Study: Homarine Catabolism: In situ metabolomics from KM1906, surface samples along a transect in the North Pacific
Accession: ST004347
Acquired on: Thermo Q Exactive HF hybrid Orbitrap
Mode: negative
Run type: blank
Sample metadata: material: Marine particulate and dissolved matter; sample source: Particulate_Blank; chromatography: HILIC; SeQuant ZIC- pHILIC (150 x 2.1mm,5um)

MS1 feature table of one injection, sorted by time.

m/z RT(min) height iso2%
93.018 4.36 8.8e4 -
124.033 4.36 5.7e4 -
91.980 4.36 4.0e4 -
98.024 4.37 1.5e5 -
211.278 4.37 1.4e5 -
212.876 4.37 1.4e5 -
169.097 4.37 1.1e5 -
337.331 4.37 6.7e4 -
114.935 4.39 2.2e5 -
300.979 4.39 1.7e5 -
122.071 4.39 5.6e4 -
75.993 4.39 5.3e4 -
138.941 4.39 5.1e4 -
146.965 4.40 2.0e5 -
238.127 4.40 8.4e4 -
93.019 4.40 6.1e4 -
215.082 4.40 5.1e4 -
109.040 4.42 2.9e5 -
107.035 4.42 2.5e5 -
132.056 4.42 1.7e5 -
82.029 4.42 1.3e5 -
134.035 4.42 9.4e4 -
61.037 4.42 4.9e4 -
129.060 4.43 6.1e4 -
82.040 4.45 2.0e5 -
130.040 4.45 7.1e4 -
128.034 4.45 5.7e4 -
314.930 4.46 8.5e4 -
61.978 4.46 5.9e4 -
71.013 4.49 9.9e4 -
78.918 4.49 5.6e4 -
61.001 4.51 1.9e5 -
112.998 4.51 9.7e4 -
135.035 4.51 6.8e4 -
61.036 4.51 6.6e4 -
109.040 4.53 2.8e5 -
120.056 4.53 1.2e5 -
115.003 4.53 8.4e4 -
61.001 4.54 2.8e5 -
61.017 4.54 2.6e5 -
211.911 4.54 2.0e5 -
212.131 4.54 1.5e5 -
228.069 4.54 1.2e5 -
62.012 4.54 6.8e4 -
227.057 4.54 6.3e4 -
283.630 4.54 5.1e4 -
211.946 4.56 2.3e5 -
61.017 4.56 1.7e5 -
227.094 4.56 1.2e5 -
248.080 4.56 1.0e5 -
63.991 4.59 2.5e5 -
63.961 4.59 6.7e4 -
210.945 4.60 3.2e5 -
75.008 4.60 2.9e5 -
114.935 4.60 2.0e5 -
151.039 4.60 6.1e4 -
143.070 4.60 5.4e4 -
147.962 4.63 1.2e5 -
339.928 4.63 5.6e4 -
236.951 4.66 1.1e5 -
241.217 4.66 8.5e4 -
188.092 4.66 4.8e4 -
313.931 4.68 3.7e5 -
61.017 4.68 2.0e5 -
123.965 4.68 4.6e4 -
145.051 4.68 4.2e4 -
65.997 4.71 8.7e4 -
158.126 4.71 4.8e4 -
157.086 4.72 6.4e4 -
215.083 4.72 5.7e4 -
285.270 4.72 4.5e4 -
134.035 4.77 8.4e4 -
201.112 4.77 6.7e4 -
114.935 4.79 2.1e5 -
82.040 4.79 1.7e5 -
68.013 4.79 1.0e5 -
114.019 4.79 7.6e4 -
124.051 4.79 5.5e4 -
178.080 4.80 1.3e5 -
237.950 4.80 8.1e4 -
199.007 4.80 6.7e4 -
74.990 4.82 1.1e5 -
314.929 4.82 8.4e4 -
253.217 4.82 5.8e4 -
165.018 4.82 5.3e4 -
131.070 4.82 4.5e4 -
141.937 4.83 4.5e4 -
130.040 4.86 1.1e5 -
87.008 4.86 7.3e4 -
124.032 4.86 4.4e4 -
61.017 4.88 1.4e5 -
248.080 4.88 1.1e5 -
134.972 4.88 5.1e4 -
94.931 4.88 4.4e4 -
120.056 4.89 1.6e5 -
61.998 4.89 1.4e5 -
133.051 4.89 8.1e4 -
91.029 4.91 2.3e5 -
132.056 4.91 1.6e5 -
136.051 4.91 1.3e5 -
135.035 4.92 5.7e4 -
61.017 4.94 2.7e5 -
212.235 4.94 1.6e5 -
135.097 4.94 8.4e4 -
143.070 4.94 7.0e4 -
265.148 4.94 4.8e4 -
75.993 4.96 5.7e4 -
114.935 4.97 2.0e5 -
72.992 4.97 8.8e4 -
109.040 4.99 3.2e5 -
92.024 4.99 2.1e5 -
134.046 4.99 5.5e4 -
74.993 5.00 3.5e5 -
337.331 5.00 8.8e4 -
285.271 5.02 4.9e4 -
298.914 5.03 5.4e4 -
283.630 5.03 5.1e4 -
180.090 5.05 1.4e5 -
93.019 5.05 6.4e4 -
146.024 5.05 6.4e4 -
93.016 5.05 5.5e4 -
170.027 5.05 5.4e4 -
180.093 5.08 2.2e5 -
292.192 5.08 6.1e4 -
145.051 5.09 2.7e5 -
82.040 5.09 2.7e5 -
91.029 5.09 2.7e5 -
92.024 5.09 1.9e5 -
134.035 5.09 1.6e5 -
123.055 5.09 1.4e5 -
65.997 5.09 1.4e5 -
114.019 5.09 1.1e5 -
148.051 5.09 9.5e4 -
163.062 5.09 8.5e4 -
111.019 5.09 8.1e4 -
75.993 5.09 5.5e4 -
128.034 5.09 4.8e4 -
76.990 5.11 7.5e4 -
118.040 5.13 8.2e4 -
138.941 5.13 5.7e4 -
143.070 5.14 5.4e4 -
158.126 5.14 4.5e4 -
129.060 5.14 4.0e4 -
227.090 5.16 7.9e4 -
123.901 5.16 7.8e4 -
135.035 5.16 6.2e4 -
96.969 5.17 5.0e4 -
300.979 5.19 2.1e5 -
212.017 5.19 1.4e5 -
172.121 5.19 1.0e5 -
138.066 5.19 5.4e4 -
221.154 5.20 8.6e4 -
288.909 5.20 7.7e4 -
80.916 5.20 7.5e4 -
265.157 5.20 7.1e4 -
157.086 5.20 5.7e4 -
227.057 5.22 6.2e4 -
82.960 5.22 4.3e4 -
227.087 5.23 9.8e4 -
326.188 5.23 7.1e4 -
72.008 5.23 6.0e4 -
91.029 5.25 2.3e5 -
114.935 5.25 2.2e5 -
105.045 5.25 1.0e5 -
95.024 5.25 9.2e4 -
140.965 5.25 8.0e4 -
164.035 5.25 7.3e4 -
159.011 5.25 6.9e4 -
117.055 5.25 4.6e4 -
215.092 5.26 1.0e5 -
358.881 5.26 5.5e4 -
63.961 5.29 6.4e4 -
61.998 5.33 1.5e5 -
292.891 5.33 1.2e5 -
283.630 5.33 6.6e4 -
109.040 5.34 3.4e5 -
61.017 5.34 3.2e5 -
211.912 5.34 2.4e5 -
132.056 5.34 2.2e5 -
82.029 5.34 1.6e5 -
212.235 5.34 1.6e5 -
227.084 5.34 8.9e4 -
253.217 5.34 8.5e4 -
118.040 5.34 6.9e4 -
61.001 5.36 2.7e5 -
143.070 5.36 6.7e4 -
122.966 5.36 5.0e4 -
212.132 5.37 1.4e5 -
269.249 5.37 1.1e5 -
158.126 5.37 5.7e4 -
114.935 5.39 2.0e5 -
146.024 5.39 7.4e4 -
103.039 5.39 6.8e4 -
257.239 5.40 5.6e4 -
61.017 5.42 1.7e5 -
78.918 5.42 1.0e5 -
212.240 5.42 9.6e4 -
141.000 5.43 2.2e5 -
94.931 5.43 6.7e4 -
134.972 5.43 6.2e4 -
